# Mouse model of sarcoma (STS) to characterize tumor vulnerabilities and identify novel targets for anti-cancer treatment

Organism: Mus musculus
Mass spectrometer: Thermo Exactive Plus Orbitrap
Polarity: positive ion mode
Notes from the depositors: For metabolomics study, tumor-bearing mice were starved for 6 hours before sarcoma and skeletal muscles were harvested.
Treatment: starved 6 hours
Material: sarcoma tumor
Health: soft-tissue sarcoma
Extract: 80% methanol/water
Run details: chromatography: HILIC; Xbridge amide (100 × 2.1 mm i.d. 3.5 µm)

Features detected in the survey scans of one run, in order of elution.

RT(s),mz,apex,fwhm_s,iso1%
127,89.060,3.1e4,21,-
127,201.135,2.9e4,10,-
127,314.218,2.9e4,10,-
127,340.293,2.7e4,9,-
129,485.359,1.3e5,22,34
129,145.097,6.8e4,16,-
129,215.139,6.2e4,20,-
129,509.229,6.2e4,12,-
129,123.050,4.9e4,7,-
129,132.984,4.9e4,18,-
129,152.983,3.9e4,21,-
129,142.087,3.1e4,34,-
129,175.087,2.9e4,13,-
129,168.961,2.7e4,7,-
129,243.145,2.7e4,10,-
129,133.086,2.4e4,11,-
129,480.348,2.1e4,9,-
130,117.102,2.2e5,22,-
130,190.053,1.6e5,23,-
130,371.327,9.3e4,15,-
130,202.108,5.3e4,22,-
130,242.100,3.4e4,18,-
130,609.593,3.1e4,12,-
130,360.290,2.9e4,7,-
130,170.118,2.3e4,17,-
131,433.285,3.6e5,13,35
131,123.050,5.8e4,10,-
131,677.458,4.3e4,13,40
131,184.097,3.4e4,16,-
131,413.337,2.4e4,7,-
132,283.176,1.5e5,15,-
132,328.337,1.4e5,11,-
132,139.123,4.4e4,26,-
132,113.107,3.6e4,33,-
132,261.131,2.7e4,11,-
133,239.149,4.3e5,16,12
133,373.379,3.4e5,12,23
133,176.038,2.8e5,26,-
133,195.123,2.1e5,18,-
133,375.311,1.3e5,18,26
133,173.129,8.4e4,15,-
133,131.082,8.2e4,13,-
133,256.176,6.8e4,15,-
133,240.072,5.0e4,22,-
133,79.041,3.3e4,5,-
133,404.327,3.1e4,7,-
133,302.124,3.0e4,16,-
133,653.619,2.8e4,6,-
133,83.060,2.3e4,5,-
133,166.036,1.9e4,9,-
135,243.183,2.6e5,23,-
135,124.052,1.7e5,9,-
135,227.176,1.6e5,12,-
135,450.369,8.7e4,7,-
135,82.079,6.7e4,14,-
135,148.043,6.3e4,26,-
135,311.295,5.3e4,11,-
135,298.097,2.4e4,6,-
135,199.047,2.3e4,24,-
136,655.635,1.5e5,9,46
136,539.385,8.5e4,14,44
136,611.608,6.5e4,7,30
136,407.400,5.2e4,12,-
136,565.567,4.3e4,10,-
136,591.583,4.2e4,10,-
136,560.400,3.9e4,16,-
136,151.006,3.7e4,12,-
136,426.337,3.1e4,10,-
136,384.324,2.7e4,7,-
137,369.348,2.7e5,14,23
137,121.040,1.2e5,21,-
137,470.432,5.9e4,12,-
137,637.625,4.1e4,7,52
137,329.352,4.1e4,11,-
137,366.277,3.0e4,17,-
137,432.358,2.7e4,9,-
137,71.073,2.4e4,6,-
137,324.327,2.3e4,15,-
137,283.149,2.1e4,22,-
138,104.107,2.3e5,16,-
138,336.326,2.3e5,12,24
138,355.369,9.9e4,10,24
138,183.186,7.8e4,18,-
138,619.614,5.8e4,7,48
138,332.294,5.2e4,11,-
138,234.134,5.1e4,24,-
138,293.284,4.4e4,9,-
138,279.094,4.0e4,19,-
138,343.321,3.9e4,10,-
138,567.583,3.8e4,6,-
138,156.042,3.7e4,13,-
138,284.973,3.5e4,7,-
138,809.491,2.7e4,23,-
140,155.154,3.6e5,25,-
140,298.311,3.4e5,11,18
140,86.097,3.1e5,17,-
140,496.379,2.1e5,11,34
140,104.992,1.3e5,6,-
140,628.195,1.1e5,11,53
140,74.071,1.1e5,18,-
